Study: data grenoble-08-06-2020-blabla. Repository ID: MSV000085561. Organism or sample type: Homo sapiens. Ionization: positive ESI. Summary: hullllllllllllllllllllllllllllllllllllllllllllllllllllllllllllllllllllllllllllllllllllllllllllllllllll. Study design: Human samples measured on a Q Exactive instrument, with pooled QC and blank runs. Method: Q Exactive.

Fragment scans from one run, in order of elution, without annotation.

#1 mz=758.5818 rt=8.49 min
{"moz": [184.0764, 758.5809, 86.0984, 125.0020, 60.0826, 71.0748, 98.9863, 104.1090],
 "rel": [100, 67, 39, 25, 9, 4, 3, 2]}

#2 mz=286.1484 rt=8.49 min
{"moz": [286.1482, 201.0578, 135.0463, 115.0563, 143.0515, 171.0468, 112.0778, 69.0717, 173.0627, 159.0467],
 "rel": [100, 90, 22, 13, 12, 10, 7, 6, 5, 3]}

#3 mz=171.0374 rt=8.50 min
{"moz": [148.0208, 97.0097, 89.0729, 72.0463, 120.0257, 130.0101, 148.9794, 78.9990, 83.0875, 171.0369],
 "rel": [100, 89, 60, 48, 43, 35, 28, 16, 14, 11]}

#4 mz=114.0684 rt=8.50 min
{"moz": [114.0683, 72.9390, 90.9497, 86.0732, 68.0513, 91.0031, 104.0839, 108.9602, 100.0081, 86.0621],
 "rel": [100, 22, 11, 10, 9, 6, 3, 2, 2, 2]}

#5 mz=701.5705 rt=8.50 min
{"moz": [184.0764, 701.5698, 86.0984, 125.0021, 60.0826, 71.0748, 104.1092, 98.9862],
 "rel": [100, 53, 35, 25, 8, 3, 3, 3]}

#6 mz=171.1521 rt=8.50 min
{"moz": [148.0209, 171.1521, 97.0097, 89.0730, 72.0463, 148.9794, 120.0259, 130.0101, 83.0876, 78.9990],
 "rel": [100, 83, 82, 55, 49, 47, 41, 37, 14, 13]}

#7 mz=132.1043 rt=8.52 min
{"moz": [86.0984, 97.0116, 88.0063, 89.0039, 98.0092, 69.0717, 111.0220, 115.9663, 117.9618],
 "rel": [100, 17, 15, 10, 7, 6, 4, 3, 2]}

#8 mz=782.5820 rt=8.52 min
{"moz": [184.0764, 782.5811, 86.0984, 125.0021, 60.0826, 71.0748, 98.9862, 104.1090],
 "rel": [100, 68, 41, 25, 9, 4, 4, 3]}

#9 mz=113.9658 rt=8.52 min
{"moz": [72.9390, 90.9497, 86.0733, 68.0514, 91.0032, 113.9661, 104.0838, 108.9604, 72.0462, 86.0621],
 "rel": [100, 42, 41, 38, 19, 19, 10, 9, 8, 8]}

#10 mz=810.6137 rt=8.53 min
{"moz": [184.0764, 810.6123, 86.0984, 125.0020, 60.0826, 71.0748, 98.9861, 104.1091],
 "rel": [100, 60, 41, 24, 8, 4, 4, 3]}

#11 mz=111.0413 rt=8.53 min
{"moz": [88.0062, 97.0116, 87.0061, 99.0154, 96.0112, 78.0007, 79.0009, 106.0170, 83.0624, 68.0511],
 "rel": [100, 76, 75, 19, 9, 7, 4, 4, 2, 2]}

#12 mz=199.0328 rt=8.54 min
{"moz": [125.0047, 158.0053, 106.9940, 176.0162, 97.0096, 74.0983, 148.0209, 78.9989, 128.9529, 146.9636],
 "rel": [100, 48, 42, 41, 22, 19, 11, 10, 9, 7]}

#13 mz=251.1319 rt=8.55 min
{"moz": [209.1205, 153.0570, 139.0412, 135.0463, 57.0716],
 "rel": [100, 12, 11, 5, 3]}

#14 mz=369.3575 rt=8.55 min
{"moz": [369.3572, 147.1192, 95.0875, 109.1033, 81.0718, 161.1349, 135.1193, 69.0718, 119.0875, 105.0720],
 "rel": [100, 21, 18, 17, 17, 16, 14, 10, 9, 9]}

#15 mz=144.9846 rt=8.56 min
{"moz": [121.9683, 62.9308, 99.0461, 144.9845, 127.0412, 71.0510, 103.9575, 81.0354, 93.0386, 80.9417],
 "rel": [100, 27, 25, 16, 7, 6, 5, 2, 2, 2]}

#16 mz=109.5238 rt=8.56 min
{"moz": [87.0060, 96.0113, 78.0006, 86.0084, 72.9390],
 "rel": [100, 15, 8, 6, 2]}

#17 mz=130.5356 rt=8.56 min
{"moz": [97.0097, 84.0827, 84.0464, 120.0257, 85.0088, 108.0249, 78.9988, 67.9367, 94.0143, 125.9632],
 "rel": [100, 55, 37, 33, 30, 17, 10, 9, 8, 6]}

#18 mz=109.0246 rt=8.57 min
{"moz": [86.0084, 87.0060, 95.0137, 98.0155, 77.0029, 96.0113, 74.9995, 109.0246, 67.0560, 78.0007],
 "rel": [100, 33, 13, 9, 8, 5, 4, 4, 2, 2]}

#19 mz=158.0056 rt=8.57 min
{"moz": [125.0047, 97.0097, 106.9940, 148.0209, 78.9989, 130.0102, 120.0258, 55.9362, 146.9640, 158.0054],
 "rel": [100, 44, 26, 16, 12, 6, 5, 4, 2, 2]}

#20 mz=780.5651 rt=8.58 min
{"moz": [780.5641, 184.0764, 86.0984, 146.9841, 125.0020, 60.0826, 71.0748, 81.0719, 95.0876, 67.0560],
 "rel": [100, 72, 47, 22, 20, 6, 6, 5, 5, 4]}

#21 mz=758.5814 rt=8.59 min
{"moz": [184.0763, 758.5805, 86.0984, 125.0020, 60.0825, 71.0748, 98.9862, 104.1091],
 "rel": [100, 58, 39, 24, 8, 4, 3, 2]}

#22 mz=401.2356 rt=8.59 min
{"moz": [401.2350, 356.1765, 178.0019, 109.1033, 81.0718, 123.1190, 95.0875, 67.0561, 131.9958, 69.0719],
 "rel": [100, 57, 42, 39, 23, 22, 20, 18, 11, 11]}

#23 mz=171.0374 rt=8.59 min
{"moz": [148.0208, 97.0097, 89.0729, 72.0463, 120.0258, 130.0102, 148.9795, 78.9990, 83.0874, 171.0372],
 "rel": [100, 75, 49, 42, 38, 36, 25, 13, 12, 11]}

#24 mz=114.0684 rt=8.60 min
{"moz": [114.0683, 72.9390, 90.9497, 86.0734, 68.0513, 91.0029, 100.0080, 104.0837, 108.9603, 86.0621],
 "rel": [100, 36, 16, 10, 10, 9, 4, 3, 2, 2]}

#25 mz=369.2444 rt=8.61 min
{"moz": [369.2441, 305.2270, 192.1414, 210.1521, 220.1365, 166.1617, 351.2326, 147.1192, 86.0984, 95.0875],
 "rel": [100, 26, 16, 16, 15, 13, 11, 11, 9, 9]}

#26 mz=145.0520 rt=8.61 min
{"moz": [121.9683, 62.9308, 99.0461, 127.0411, 71.0510, 103.9573, 145.0519],
 "rel": [100, 28, 20, 6, 6, 5, 4]}

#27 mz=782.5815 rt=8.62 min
{"moz": [184.0764, 782.5809, 86.0984, 125.0020, 60.0826, 71.0748, 98.9861, 104.1090],
 "rel": [100, 65, 39, 25, 9, 4, 3, 3]}

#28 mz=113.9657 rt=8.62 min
{"moz": [72.9390, 90.9497, 68.0513, 86.0732, 91.0030, 113.9659, 108.9603, 86.0620, 104.0841, 72.0462],
 "rel": [100, 38, 31, 28, 20, 20, 9, 8, 6, 6]}

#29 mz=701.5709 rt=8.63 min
{"moz": [184.0764, 701.5700, 86.0984, 125.0020, 60.0826, 71.0748, 104.1091, 98.9863],
 "rel": [100, 58, 39, 24, 9, 4, 3, 3]}

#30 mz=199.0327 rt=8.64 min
{"moz": [125.0047, 158.0054, 106.9940, 176.0163, 97.0097, 74.0983, 148.0209, 78.9989, 128.9528, 146.9637],
 "rel": [100, 47, 42, 37, 21, 13, 12, 9, 7, 7]}

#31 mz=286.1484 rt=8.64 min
{"moz": [286.1481, 201.0577, 135.0463, 143.0514, 115.0564, 171.0468, 112.0778, 69.0717, 173.0625, 84.0827],
 "rel": [100, 80, 23, 12, 11, 9, 6, 5, 5, 3]}

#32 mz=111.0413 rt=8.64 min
{"moz": [88.0062, 97.0116, 87.0060, 99.0158, 96.0112, 106.0170, 78.0007, 72.9391, 90.9497, 100.0129],
 "rel": [100, 90, 88, 23, 12, 5, 4, 3, 3, 2]}

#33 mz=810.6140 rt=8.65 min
{"moz": [184.0764, 810.6123, 86.0984, 125.0020, 60.0826, 71.0748, 98.9862, 104.1091, 185.0800],
 "rel": [100, 54, 41, 25, 10, 5, 3, 3, 2]}

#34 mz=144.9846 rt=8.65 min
{"moz": [121.9683, 62.9309, 99.0461, 144.9845, 71.0510, 127.0413, 103.9576],
 "rel": [100, 27, 19, 14, 6, 6, 5]}

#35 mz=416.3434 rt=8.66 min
{"moz": [85.0304, 416.3436, 60.0826, 144.1043, 145.0517, 57.0352, 69.0717, 103.0411],
 "rel": [100, 87, 11, 4, 3, 3, 2, 2]}

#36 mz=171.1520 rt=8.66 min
{"moz": [148.0208, 171.1519, 97.0097, 89.0729, 120.0258, 72.0463, 148.9794, 130.0101, 78.9989, 83.0874],
 "rel": [100, 85, 79, 58, 48, 47, 45, 38, 16, 15]}

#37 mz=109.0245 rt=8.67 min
{"moz": [86.0084, 87.0060, 95.0137, 98.0154, 77.0029, 109.0247, 96.0114, 74.9996, 70.9436],
 "rel": [100, 34, 16, 10, 7, 5, 5, 4, 2]}

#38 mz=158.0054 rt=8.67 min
{"moz": [125.0048, 97.0097, 106.9941, 148.0209, 78.9989, 130.0101, 120.0257, 55.9361, 112.1142, 158.0057],
 "rel": [100, 40, 24, 15, 10, 5, 5, 3, 2, 2]}

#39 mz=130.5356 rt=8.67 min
{"moz": [97.0097, 84.0828, 120.0258, 84.0464, 85.0087, 108.0249, 78.9989, 125.9632, 67.9367, 94.0142],
 "rel": [100, 50, 35, 35, 19, 14, 9, 5, 4, 4]}

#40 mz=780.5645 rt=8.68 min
{"moz": [780.5646, 184.0764, 86.0984, 146.9841, 125.0021, 71.0748, 60.0826, 67.0561, 95.0874, 81.0719],
 "rel": [100, 63, 42, 21, 16, 6, 5, 5, 5, 4]}

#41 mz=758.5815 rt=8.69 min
{"moz": [184.0764, 758.5809, 86.0984, 125.0020, 60.0826, 71.0748, 98.9862, 104.1091],
 "rel": [100, 65, 36, 23, 8, 3, 3, 2]}

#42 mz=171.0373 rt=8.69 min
{"moz": [148.0208, 97.0096, 89.0729, 72.0462, 120.0257, 130.0101, 148.9795, 78.9989, 83.0874, 171.0370],
 "rel": [100, 91, 64, 50, 47, 37, 29, 17, 12, 12]}

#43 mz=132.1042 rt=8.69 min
{"moz": [86.0984, 97.0116, 88.0063, 98.0093, 69.0718, 89.0044, 111.0221, 132.1037, 115.9662, 86.0617],
 "rel": [100, 20, 17, 9, 5, 5, 4, 4, 3, 3]}

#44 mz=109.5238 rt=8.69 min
{"moz": [87.0060, 96.0113, 78.0006, 86.0084, 72.9389],
 "rel": [100, 14, 9, 7, 2]}

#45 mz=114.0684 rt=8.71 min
{"moz": [114.0683, 72.9390, 90.9498, 86.0734, 91.0030, 68.0515, 108.9603, 100.0082, 104.0839, 72.0464],
 "rel": [100, 34, 15, 11, 8, 8, 3, 3, 2, 2]}

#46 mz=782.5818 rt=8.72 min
{"moz": [184.0764, 782.5808, 86.0984, 125.0020, 60.0826, 71.0748, 98.9863, 104.1091],
 "rel": [100, 64, 39, 25, 8, 4, 3, 3]}

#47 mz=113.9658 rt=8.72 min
{"moz": [72.9390, 90.9497, 68.0514, 86.0733, 113.9658, 91.0031, 108.9605, 100.0078, 72.0462, 104.0839],
 "rel": [100, 42, 33, 33, 24, 23, 12, 8, 7, 6]}

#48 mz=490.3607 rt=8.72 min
{"moz": [490.3604, 85.0304, 60.0826, 67.0561, 93.0720, 79.0562, 91.0563, 81.0718, 95.0875, 105.0719],
 "rel": [100, 80, 12, 8, 7, 7, 6, 5, 4, 4]}

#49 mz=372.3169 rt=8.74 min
{"moz": [85.0304, 372.3165, 60.0826, 99.0461, 144.1045, 57.0717, 57.0353],
 "rel": [100, 72, 10, 3, 2, 2, 2]}

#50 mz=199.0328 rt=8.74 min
{"moz": [125.0047, 158.0054, 106.9940, 176.0163, 97.0096, 74.0983, 148.0209, 78.9990, 146.9636, 128.9529],
 "rel": [100, 49, 41, 39, 22, 16, 11, 10, 9, 9]}

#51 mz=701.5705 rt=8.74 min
{"moz": [184.0763, 701.5696, 86.0984, 125.0020, 60.0825, 104.1089, 71.0749, 98.9861],
 "rel": [100, 58, 35, 23, 7, 3, 3, 2]}

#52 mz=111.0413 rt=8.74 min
{"moz": [88.0062, 87.0060, 97.0116, 99.0158, 96.0113, 106.0170, 100.0137, 78.0006, 89.0038, 79.0007],
 "rel": [100, 83, 74, 18, 11, 7, 6, 4, 4, 4]}

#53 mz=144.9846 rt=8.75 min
{"moz": [121.9683, 62.9309, 99.0461, 144.9845, 71.0508, 127.0410, 103.9577, 122.0214],
 "rel": [100, 29, 20, 16, 5, 5, 4, 2]}

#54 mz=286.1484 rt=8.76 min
{"moz": [286.1482, 201.0578, 135.0463, 115.0564, 143.0515, 171.0468, 112.0778, 173.0626, 69.0718, 84.0828],
 "rel": [100, 91, 27, 17, 15, 12, 7, 7, 6, 3]}

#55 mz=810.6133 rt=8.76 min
{"moz": [184.0764, 810.6124, 86.0984, 125.0020, 60.0826, 71.0748, 98.9863, 104.1090],
 "rel": [100, 59, 41, 24, 9, 4, 3, 3]}

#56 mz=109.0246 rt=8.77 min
{"moz": [86.0084, 87.0060, 95.0137, 98.0155, 77.0030, 109.0244, 74.9998, 96.0113, 67.0561],
 "rel": [100, 33, 14, 9, 9, 4, 3, 3, 2]}

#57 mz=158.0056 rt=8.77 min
{"moz": [125.0047, 97.0096, 106.9940, 148.0208, 78.9989, 130.0101, 120.0257, 112.1144, 55.9362, 158.0057],
 "rel": [100, 41, 26, 17, 11, 6, 5, 3, 3, 2]}

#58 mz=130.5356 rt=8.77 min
{"moz": [97.0097, 84.0828, 84.0464, 120.0257, 85.0088, 108.0249, 78.9990, 94.0141, 67.9367, 56.0511],
 "rel": [100, 69, 40, 37, 24, 15, 14, 6, 6, 5]}

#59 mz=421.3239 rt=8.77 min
{"moz": [376.2650, 421.3237, 57.0711, 302.1907, 209.1316, 184.0763, 292.2071, 293.1910, 275.1793, 86.0984],
 "rel": [100, 79, 16, 10, 8, 8, 5, 5, 5, 5]}

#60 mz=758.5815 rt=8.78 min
{"moz": [184.0764, 758.5809, 86.0984, 125.0020, 60.0826, 71.0748, 98.9862, 104.1092],
 "rel": [100, 63, 40, 25, 8, 4, 3, 3]}
